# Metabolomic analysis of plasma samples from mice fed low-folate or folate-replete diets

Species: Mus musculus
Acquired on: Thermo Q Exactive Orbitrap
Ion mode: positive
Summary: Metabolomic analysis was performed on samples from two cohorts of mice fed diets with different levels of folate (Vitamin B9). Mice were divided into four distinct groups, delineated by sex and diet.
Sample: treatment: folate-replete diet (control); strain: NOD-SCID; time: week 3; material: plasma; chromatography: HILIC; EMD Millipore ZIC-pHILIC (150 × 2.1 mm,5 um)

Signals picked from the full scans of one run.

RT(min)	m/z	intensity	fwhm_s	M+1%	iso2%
6.57	170.118	1.3e5	35	-	-
6.57	190.050	1.3e5	57	-	-
6.57	154.086	1.2e5	45	-	-
6.57	251.047	9.5e4	19	-	-
6.57	178.086	7.8e4	9	-	-
6.57	271.166	7.5e4	13	-	-
6.59	205.108	3.7e5	16	-	-
6.59	212.015	3.5e5	16	-	-
6.59	318.124	3.1e5	18	-	-
6.59	165.088	1.6e5	53	-	-
6.59	205.021	1.5e5	7	-	-
6.59	240.142	1.5e5	68	-	-
6.59	193.159	1.1e5	15	-	-
6.59	331.002	9.3e4	18	-	-
6.59	239.149	7.7e4	12	-	-
6.61	282.119	9.8e5	18	16	-
6.61	927.017	1.7e5	7	-	-
6.61	157.097	1.3e5	11	-	-
6.61	272.150	1.1e5	53	-	-
6.61	340.107	1.0e5	10	-	-
6.61	212.073	9.5e4	14	-	-
6.61	200.165	8.8e4	8	-	-
6.61	243.149	7.1e4	11	-	-
6.63	231.170	9.9e5	20	-	-
6.63	214.144	1.4e5	17	-	-
6.63	151.096	8.0e4	12	-	-
6.65	423.182	4.3e5	39	-	-
6.65	213.123	3.0e5	56	-	-
6.65	126.055	2.3e5	17	-	-
6.65	835.018	2.2e5	7	-	-
6.65	192.131	1.4e5	20	-	-
6.65	312.120	1.4e5	18	-	-
6.65	250.988	7.3e4	11	-	-
6.67	199.064	2.9e5	13	-	-
6.67	144.066	2.8e5	21	-	-
6.67	171.076	1.8e5	19	-	-
6.67	185.092	9.8e4	7	-	-
6.67	138.066	7.3e4	11	-	-
6.69	239.139	8.9e5	101	-	-
6.69	455.180	5.6e5	14	-	-
6.69	365.206	4.3e5	104	-	-
6.69	519.116	1.5e5	24	-	-
6.69	188.137	1.2e5	14	-	-
6.69	212.115	1.1e5	7	-	-
6.69	168.066	1.1e5	31	-	-
6.71	487.178	6.3e5	9	24	-
6.71	266.075	5.9e5	14	-	-
6.71	130.061	3.9e5	13	-	-
6.71	384.221	1.5e5	53	-	-
6.71	893.146	1.1e5	8	-	-
6.73	212.087	9.2e5	59	-	-
6.73	196.072	5.5e5	15	-	-
6.73	244.079	4.1e5	32	-	-
6.73	172.060	3.5e5	15	-	-
6.73	212.015	3.3e5	20	-	-
6.73	222.097	1.5e5	20	-	-
6.73	190.090	1.3e5	11	-	-
6.75	139.119	7.8e5	13	-	-
6.75	90.091	6.7e5	22	-	-
6.75	211.069	5.1e5	13	24	-
6.75	121.966	4.6e5	106	-	-
6.75	194.118	4.3e5	304	-	-
6.75	168.138	2.7e5	144	-	-
6.75	150.027	2.1e5	84	-	-
6.75	212.112	2.0e5	47	-	-
6.75	176.092	2.0e5	30	-	-
6.75	182.067	1.5e5	20	-	-
6.75	128.082	1.2e5	44	-	-
6.75	184.108	9.4e4	26	-	-
6.75	237.087	8.6e4	19	-	-
6.75	735.571	8.0e4	7	-	-
6.75	229.199	7.8e4	13	-	-
6.75	167.034	7.2e4	12	-	-
6.77	172.133	9.2e5	109	12	-
6.77	194.085	7.6e5	91	-	-
6.77	383.217	6.4e5	103	-	-
6.77	276.196	4.4e5	106	-	-
6.77	155.107	3.7e5	60	-	-
6.77	204.087	3.6e5	18	-	-
6.77	229.155	3.2e5	17	-	-
6.77	186.076	2.4e5	17	-	-
6.77	318.191	1.9e5	22	-	-
6.77	811.666	1.2e5	51	-	-
6.77	456.183	1.1e5	12	-	-
6.77	366.210	7.2e4	12	-	-
6.79	126.103	7.2e5	133	-	-
6.79	103.955	5.2e5	108	-	-
6.79	150.112	5.1e5	12	-	-
6.79	139.043	4.2e5	15	-	-
6.79	237.911	4.1e5	51	-	-
6.79	212.012	3.8e5	21	-	-
6.79	617.178	3.2e5	49	23	-
6.79	228.134	2.9e5	13	-	-
6.79	129.066	2.3e5	27	-	-
6.79	147.984	1.7e5	107	-	-
6.79	217.107	1.4e5	103	-	-
6.79	194.886	1.3e5	34	-	-
6.79	245.161	1.2e5	13	-	-
6.79	84.284	9.6e4	26	-	-
6.79	208.108	8.9e4	31	-	-
